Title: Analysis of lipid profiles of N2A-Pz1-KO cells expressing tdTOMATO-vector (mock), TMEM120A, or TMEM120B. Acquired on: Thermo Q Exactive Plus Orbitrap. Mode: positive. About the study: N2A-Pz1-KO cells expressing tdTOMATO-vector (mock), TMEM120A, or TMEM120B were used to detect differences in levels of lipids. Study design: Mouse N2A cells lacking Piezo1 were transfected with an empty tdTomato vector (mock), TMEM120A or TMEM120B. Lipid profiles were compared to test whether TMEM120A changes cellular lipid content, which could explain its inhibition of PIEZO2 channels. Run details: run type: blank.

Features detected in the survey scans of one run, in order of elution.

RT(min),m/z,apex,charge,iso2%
8.70,539.8827,2.5e4,-,-
8.70,599.9404,2.4e4,-,-
8.70,335.2185,2.0e4,-,-
8.70,430.3888,1.5e4,-,-
8.70,505.8891,1.5e4,-,-
8.71,352.2857,2.2e4,-,-
8.71,435.0400,2.0e4,-,-
8.71,470.3833,1.9e4,-,-
8.71,336.2906,1.6e4,-,-
8.71,388.3047,1.5e4,-,-
8.72,317.0161,2.0e4,-,-
8.72,436.3052,2.0e4,-,-
8.72,516.4266,1.9e4,-,-
8.72,354.2635,1.4e4,-,-
8.72,353.2295,1.7e4,-,-
8.72,655.0006,1.7e4,-,-
8.72,372.2163,1.6e4,-,-
8.73,314.2319,2.5e4,-,-
8.73,320.2425,2.5e4,-,-
8.73,388.2533,2.0e4,-,-
8.73,301.2368,1.9e4,-,-
8.73,424.3263,1.6e4,-,-
8.73,371.2039,1.5e4,-,-
8.74,498.3992,3.4e4,-,-
8.74,342.2999,2.5e4,-,-
8.74,453.8728,1.8e4,-,-
8.74,321.2028,1.3e4,-,-
8.75,634.4515,5.1e4,1,-
8.75,402.3571,3.4e4,-,-
8.75,392.2272,1.9e4,-,-
8.75,339.2136,1.7e4,-,-
8.75,407.0086,1.6e4,-,-
8.75,428.3729,1.5e4,-,-
8.75,427.3607,1.5e4,-,-
8.75,484.3990,1.5e4,-,-
8.75,358.2583,1.5e4,-,-
8.76,306.2713,3.0e4,-,-
8.76,326.2320,2.4e4,-,-
8.76,597.9107,1.9e4,-,-
8.76,347.2186,1.9e4,-,-
8.76,607.9577,1.9e4,-,-
8.76,302.1801,1.8e4,-,-
8.76,438.3418,1.7e4,-,-
8.76,300.2892,1.6e4,-,-
8.77,357.2824,3.0e4,-,-
8.77,329.2680,2.4e4,-,-
8.77,440.3728,2.1e4,-,-
8.77,386.2893,1.9e4,-,-
8.77,622.9742,1.8e4,-,-
8.77,351.2931,1.7e4,-,-
8.77,432.3314,1.5e4,-,-
8.77,536.8853,1.4e4,-,-
8.78,384.3100,2.2e4,-,-
8.78,320.3153,1.9e4,-,-
8.78,733.5488,1.5e4,-,-
8.78,369.2596,1.5e4,-,-
8.78,428.3363,1.4e4,-,-
8.78,392.3516,2.7e4,-,-
8.78,355.1088,2.2e4,-,-
8.78,394.2581,1.6e4,-,-
8.78,433.3306,1.5e4,-,-
8.78,444.3674,1.5e4,-,-
8.78,394.3296,1.4e4,-,-
8.79,896.4623,2.3e4,1,-
8.79,324.2376,2.0e4,-,-
8.79,344.9840,1.4e4,-,-
8.79,354.2481,1.3e4,-,-
8.80,464.3365,2.3e4,-,-
8.80,430.3157,2.3e4,-,-
8.80,307.2614,2.0e4,-,-
8.80,537.9511,1.7e4,-,-
8.80,501.3163,1.5e4,-,-
8.80,333.2029,1.5e4,-,-
8.80,327.2135,1.4e4,-,-
8.80,414.1121,1.4e4,-,-
8.80,375.3080,1.4e4,-,-
8.81,590.4256,5.0e4,-,-
8.81,426.3571,4.4e4,-,-
8.81,442.2136,1.9e4,-,-
8.82,454.3731,4.5e4,-,-
8.82,645.4968,2.5e4,-,-
8.82,350.9667,2.3e4,-,-
8.82,505.8891,2.0e4,-,-
8.82,313.3288,1.6e4,-,-
8.83,370.3309,3.9e4,-,-
8.83,400.3587,3.0e4,-,-
8.83,376.2405,1.8e4,-,-
8.83,450.2549,1.4e4,-,-
8.83,395.2397,1.4e4,-,-
8.83,615.8865,1.3e4,-,-
8.84,406.3674,1.8e4,-,-
8.84,343.2948,1.6e4,-,-
8.84,348.3467,1.5e4,-,-
8.84,318.2422,1.3e4,-,-
8.85,344.3518,3.2e4,-,-
8.85,477.3609,1.4e4,-,-
8.85,319.2258,2.3e4,-,-
8.86,688.5195,4.4e4,1,-
8.86,732.5456,2.9e4,-,-
8.86,390.2843,2.2e4,-,-
8.86,413.2656,1.3e4,-,-
8.86,344.2427,1.3e4,-,-
8.87,342.2634,4.9e4,-,-
8.87,358.2948,2.4e4,-,-
8.87,420.3676,2.1e4,-,-
8.87,340.1984,1.9e4,-,-
8.87,516.4267,1.9e4,-,-
8.87,359.2057,1.5e4,-,-
8.87,435.0403,1.4e4,-,-
8.88,410.3470,4.8e4,-,-
8.88,397.2190,3.2e4,-,-
8.88,426.2994,3.0e4,-,-
8.88,457.2324,2.1e4,-,-
8.88,386.1508,2.0e4,-,-
8.88,372.2740,1.5e4,-,-
8.88,353.1741,1.4e4,-,-
8.89,644.4935,5.6e4,-,-
8.89,305.2472,4.5e4,-,-
8.89,303.1923,4.0e4,-,-
8.89,361.1775,2.4e4,-,-
8.89,368.3153,2.2e4,-,-
8.89,315.1560,1.6e4,-,-
8.89,414.1823,1.6e4,-,-
8.89,375.2139,1.4e4,-,-
8.90,471.2483,2.3e4,-,-
8.90,591.4291,1.6e4,-,-
8.90,418.3518,1.4e4,-,-
8.91,440.3151,2.9e4,1,-
8.91,356.2596,1.9e4,-,-
8.91,593.9051,1.4e4,-,-
8.91,382.3309,5.3e4,-,-
8.91,434.2742,2.3e4,-,-
8.91,315.2306,1.4e4,-,-
8.91,307.2630,1.3e4,-,-
8.92,416.3152,4.8e4,1,-
8.92,330.2139,4.7e4,-,-
8.92,529.4392,4.4e4,-,-
8.92,532.1606,1.6e4,-,-
8.92,376.1284,1.4e4,-,-
8.93,546.3996,5.2e4,-,-
8.93,374.2685,1.6e4,-,-
8.93,330.2269,1.5e4,-,-
8.93,402.3208,1.5e4,-,-
8.93,370.2532,1.5e4,-,-
8.94,330.1623,5.1e4,-,-
8.94,363.1959,5.0e4,-,-
8.94,478.3521,1.7e4,-,-
8.94,451.3348,1.7e4,-,-
8.94,394.2946,1.6e4,-,-
8.94,515.1341,1.4e4,-,-
8.95,303.2526,2.9e4,-,-
8.95,317.1890,2.5e4,-,-
8.95,431.3345,2.1e4,-,-
8.95,325.2537,1.4e4,-,-
8.96,720.4879,1.9e4,-,-
8.96,351.1925,1.9e4,-,-
8.96,785.4285,1.4e4,-,-
8.96,492.4043,1.3e4,-,-
8.97,344.1853,3.2e4,-,-
8.97,370.1278,2.6e4,-,-
8.97,530.4424,1.8e4,-,-
8.97,503.3768,1.5e4,-,-
8.97,473.9487,1.3e4,-,-
8.97,313.2371,1.9e4,-,-
8.98,390.3375,1.9e4,-,-
8.98,345.1883,1.5e4,-,-
8.99,430.3310,4.8e4,-,-
8.99,676.4622,2.1e4,-,-
8.99,386.1811,1.8e4,-,-
8.99,547.4029,1.6e4,-,-
8.99,371.2763,1.4e4,-,-
8.99,467.1808,1.4e4,-,-
9.00,502.3731,4.7e4,-,-
9.00,557.4448,4.5e4,-,-
9.00,492.3431,4.3e4,-,-
9.00,349.2943,2.8e4,-,-
9.00,543.4548,2.7e4,1,-
9.00,455.3869,1.5e4,-,-
9.00,374.1958,1.4e4,-,-
9.00,536.8860,1.3e4,-,-
9.01,324.2891,2.7e4,-,-
9.01,428.3001,1.6e4,-,-
9.01,354.2634,1.4e4,-,-
9.01,378.1256,1.4e4,-,-
9.02,396.3467,4.8e4,-,-
9.02,394.3675,4.8e4,1,-
9.02,414.3573,2.9e4,-,-
9.02,441.1879,2.0e4,-,-
9.02,393.2394,1.7e4,-,-
9.03,362.2894,2.9e4,-,-
9.03,335.1360,1.9e4,-,-
9.04,314.1575,2.2e4,-,-
9.04,373.2194,1.8e4,-,-
9.04,310.2735,1.6e4,-,-
9.04,381.3551,1.4e4,-,-
9.04,462.3059,2.2e4,-,-
9.04,428.1980,1.5e4,-,-
9.05,365.2276,5.7e4,-,-
9.05,327.2512,4.1e4,-,-
9.06,436.3392,2.7e4,-,-
